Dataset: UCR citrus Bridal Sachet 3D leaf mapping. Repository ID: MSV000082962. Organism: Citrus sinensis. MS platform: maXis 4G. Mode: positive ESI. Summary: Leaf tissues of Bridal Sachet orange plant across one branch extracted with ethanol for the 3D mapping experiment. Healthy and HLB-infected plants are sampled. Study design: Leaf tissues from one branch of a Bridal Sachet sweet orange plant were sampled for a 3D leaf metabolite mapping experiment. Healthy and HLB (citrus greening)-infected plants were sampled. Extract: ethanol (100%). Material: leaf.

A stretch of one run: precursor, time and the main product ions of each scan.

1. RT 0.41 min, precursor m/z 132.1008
85.027 10
86.097 100
92.949 7
132.100 68

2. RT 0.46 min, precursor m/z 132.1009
86.097 100
87.100 14
98.028 8
120.040 8
132.100 58

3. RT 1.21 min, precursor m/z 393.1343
115.074 9
117.076 10
147.041 14
177.060 13
193.040 13
231.075 13
234.079 12
248.985 11
359.109 11
393.140 100

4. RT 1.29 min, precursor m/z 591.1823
87.035 7
118.064 7
132.080 9
144.078 8
145.088 8
146.042 7
177.053 9
188.069 100
205.097 59
441.021 7

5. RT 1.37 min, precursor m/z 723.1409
134.035 9
149.056 8
177.053 43
199.032 14
233.028 24
337.054 28
339.069 8
409.078 100
410.077 34
411.092 22

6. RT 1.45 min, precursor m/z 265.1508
89.036 12
124.077 13
145.027 60
149.057 15
151.068 12
152.073 12
169.088 10
177.052 100
178.053 11
249.101 11

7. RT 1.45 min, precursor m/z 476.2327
297.154 100
298.154 15
476.230 21

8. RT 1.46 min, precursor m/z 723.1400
145.025 12
147.040 7
149.052 5
177.053 47
199.037 17
233.027 18
260.976 6
337.049 25
409.072 100
410.072 22

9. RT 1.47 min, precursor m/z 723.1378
117.034 10
145.027 13
177.054 59
178.054 6
199.038 15
233.027 29
337.053 37
409.074 100
410.075 26
563.113 7

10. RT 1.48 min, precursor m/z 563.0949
127.037 15
142.065 10
145.023 19
146.994 10
149.055 13
177.052 100
178.059 11
229.033 10
239.027 11
313.074 10

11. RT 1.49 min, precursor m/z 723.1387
145.026 16
146.030 8
177.053 48
178.055 12
199.036 16
233.026 31
337.051 19
409.071 100
410.043 5
410.079 22

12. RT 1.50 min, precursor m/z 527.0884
95.079 18
117.031 28
145.023 25
147.044 28
177.054 92
364.165 22
372.703 20
395.047 18
441.021 19
525.222 100

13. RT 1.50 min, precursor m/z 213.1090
89.062 6
105.032 6
124.983 10
150.967 6
195.065 5
213.109 100

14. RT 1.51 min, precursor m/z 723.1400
145.030 5
147.044 6
177.055 45
178.057 7
199.039 17
233.026 23
337.051 22
406.159 7
409.074 100
410.076 21

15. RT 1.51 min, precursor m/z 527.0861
136.071 10
145.024 22
145.047 12
177.054 100
319.029 11
355.170 10
363.160 27
370.054 18
441.026 21
525.215 70

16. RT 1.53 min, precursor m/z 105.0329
90.019 12
99.004 12
105.032 100

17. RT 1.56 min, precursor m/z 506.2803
89.060 13
133.084 12
327.200 100
328.204 15
506.279 32

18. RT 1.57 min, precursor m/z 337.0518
105.030 10
147.043 9
177.060 10
188.125 6
207.157 6
215.017 5
236.032 8
253.924 7
275.043 5
337.053 100

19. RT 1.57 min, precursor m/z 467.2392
145.119 23
160.076 14
183.065 12
187.129 12
191.123 12
231.083 12
327.038 12
420.219 12
465.206 40
467.242 100

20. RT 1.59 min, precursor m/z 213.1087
84.957 7
89.059 11
107.084 8
131.968 6
133.078 7
162.012 13
168.045 9
169.039 6
195.125 6
213.109 100

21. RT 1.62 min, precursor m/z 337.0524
143.146 6
175.027 6
176.047 6
191.122 8
207.086 7
243.065 6
243.107 5
246.112 6
322.127 8
337.056 100

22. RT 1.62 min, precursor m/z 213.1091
153.071 4
183.068 5
195.114 7
213.111 100

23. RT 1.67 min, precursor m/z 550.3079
89.058 16
133.084 11
177.055 7
221.141 6
371.227 100
372.231 16
373.229 9
509.236 5
548.252 5
550.307 62

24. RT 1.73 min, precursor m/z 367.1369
101.076 9
103.057 9
126.999 11
145.028 8
207.137 8
263.126 38
277.152 11
305.136 20
352.127 10
367.140 100

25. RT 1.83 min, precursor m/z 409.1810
145.024 7
162.055 18
186.054 7
197.010 7
229.110 9
313.093 6
331.086 13
393.037 7
407.186 100
409.185 89

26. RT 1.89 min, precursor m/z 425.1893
124.039 8
127.039 9
139.111 8
147.091 15
191.003 7
289.168 7
341.091 8
365.170 14
423.178 8
425.190 100

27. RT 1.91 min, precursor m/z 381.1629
182.083 22
242.108 24
243.115 23
257.094 31
271.110 68
272.110 23
299.105 23
317.115 53
335.122 100
336.130 29

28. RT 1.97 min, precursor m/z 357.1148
147.037 12
163.074 10
177.054 10
202.044 11
227.042 12
273.041 12
289.035 16
313.073 12
341.217 11
357.113 100

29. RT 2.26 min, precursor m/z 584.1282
177.054 75
313.076 100
353.098 40
387.039 79
429.047 55
437.083 44
438.081 49
455.102 94
509.602 45
584.125 81

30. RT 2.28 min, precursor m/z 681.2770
204.065 28
259.107 56
301.117 55
319.128 100
320.131 22
337.138 94
338.141 29
345.146 32
361.094 71
681.272 16

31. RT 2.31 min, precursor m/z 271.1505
111.075 2
151.113 2
173.008 2
199.022 2
247.091 2
252.098 2
257.037 2
261.107 2
269.152 2
271.152 100

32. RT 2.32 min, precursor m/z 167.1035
84.952 12
117.087 8
124.009 9
125.983 11
137.013 6
151.109 6
154.962 8
167.103 100

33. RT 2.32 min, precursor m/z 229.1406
113.968 12
137.101 10
147.120 7
161.009 10
172.102 10
181.937 10
181.976 6
205.981 4
229.139 100

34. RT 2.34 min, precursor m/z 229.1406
95.085 7
175.968 9
176.999 7
187.922 6
196.088 4
196.994 5
204.971 6
209.155 12
229.140 100

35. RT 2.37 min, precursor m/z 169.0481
123.093 11
123.120 11
137.024 100
139.026 7
139.045 6
150.046 19
150.142 8
152.018 42
169.045 50

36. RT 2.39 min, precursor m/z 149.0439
91.056 6
115.006 8
130.975 2
132.984 3
133.015 14
134.016 5
149.044 100

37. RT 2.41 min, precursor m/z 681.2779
140.068 13
204.066 10
259.107 47
260.112 12
301.118 63
302.116 9
319.126 81
337.138 100
338.139 26
663.267 13

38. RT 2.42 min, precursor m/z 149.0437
103.056 8
126.030 16
129.990 8
131.051 13
133.014 32
149.046 100

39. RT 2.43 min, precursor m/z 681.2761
140.068 23
205.074 12
259.105 49
301.118 50
302.117 16
319.128 100
320.130 26
337.139 76
345.144 17
663.260 13

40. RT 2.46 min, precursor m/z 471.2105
145.055 8
160.077 20
207.062 8
231.040 9
296.224 8
426.146 19
427.156 7
427.195 8
469.251 11
471.211 100

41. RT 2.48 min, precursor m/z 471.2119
89.061 21
121.098 14
145.047 16
158.089 16
207.133 11
249.071 12
425.281 10
426.154 18
469.246 12
471.215 100

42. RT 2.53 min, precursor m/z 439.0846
97.064 14
151.109 14
159.037 13
177.054 16
185.036 12
243.157 17
363.070 11
397.175 13
407.053 29
439.086 100

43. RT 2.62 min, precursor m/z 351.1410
112.997 10
116.982 9
127.000 43
127.035 23
171.123 10
247.127 57
248.135 22
265.146 21
271.067 12
351.141 100

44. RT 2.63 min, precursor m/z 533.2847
121.097 4
149.097 3
160.077 16
177.054 5
205.132 5
207.063 6
308.160 3
516.209 3
517.327 4
533.284 100

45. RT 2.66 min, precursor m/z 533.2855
89.057 8
95.084 10
133.087 6
147.117 7
160.077 11
161.098 6
177.106 11
205.133 7
303.226 7
533.287 100

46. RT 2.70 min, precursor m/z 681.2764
207.055 14
218.065 14
229.093 17
301.112 25
314.123 11
317.064 12
319.128 100
323.185 12
337.135 60
338.155 14

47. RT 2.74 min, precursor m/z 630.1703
129.053 8
153.018 15
177.053 15
303.087 100
304.087 14
431.132 8
449.145 24
465.140 21
476.117 20
630.171 10

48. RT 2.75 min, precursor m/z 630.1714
129.055 8
153.017 12
177.053 11
301.071 9
303.086 100
304.089 13
331.099 8
449.140 17
465.138 19
476.112 14

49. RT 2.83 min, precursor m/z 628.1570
301.068 100
302.078 21
303.089 58
341.274 18
375.043 19
378.028 18
393.049 31
449.137 19
463.124 47
474.095 18

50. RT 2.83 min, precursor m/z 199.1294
109.058 6
116.975 8
129.053 10
133.105 7
151.108 7
174.973 4
199.130 100

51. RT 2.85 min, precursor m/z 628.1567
121.103 55
123.116 62
149.097 57
301.066 58
303.080 100
305.246 89
317.065 78
323.063 67
341.276 70
359.289 69

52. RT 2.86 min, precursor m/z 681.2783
93.070 21
121.100 18
145.100 19
207.066 31
259.106 73
301.119 77
319.127 48
337.137 100
338.145 32
377.085 64

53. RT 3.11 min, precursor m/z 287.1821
111.120 6
116.981 6
141.019 7
162.050 10
184.093 11
191.067 12
237.018 8
249.125 6
265.075 10
287.181 100

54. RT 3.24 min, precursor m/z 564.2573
127.041 11
160.068 12
177.054 23
179.048 15
193.119 22
233.062 9
239.167 18
308.093 100
309.094 14
471.180 10

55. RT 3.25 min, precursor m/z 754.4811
147.079 15
173.140 13
323.201 16
342.051 16
355.076 13
410.165 13
737.464 15
738.453 14
751.330 24
754.486 100

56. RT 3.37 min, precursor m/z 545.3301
89.058 9
123.084 14
177.067 12
217.168 10
279.226 10
431.191 9
504.249 10
543.226 22
543.317 95
545.331 100

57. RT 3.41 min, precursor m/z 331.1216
149.059 33
178.068 28
187.082 31
189.005 29
233.108 20
250.096 100
251.109 27
281.106 32
312.069 19
329.191 23

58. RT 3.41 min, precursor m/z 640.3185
207.061 7
207.137 10
281.174 100
282.177 14
316.058 17
331.082 40
332.083 14
443.237 9
483.220 8
637.176 7

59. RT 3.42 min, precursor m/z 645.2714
137.059 4
207.063 3
303.119 4
341.066 3
365.166 3
483.221 12
484.234 3
599.252 3
642.266 4
645.271 100

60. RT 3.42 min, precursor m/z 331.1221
134.020 14
149.054 15
177.008 23
191.024 20
217.077 20
250.095 68
279.027 14
281.105 19
299.118 19
331.124 100
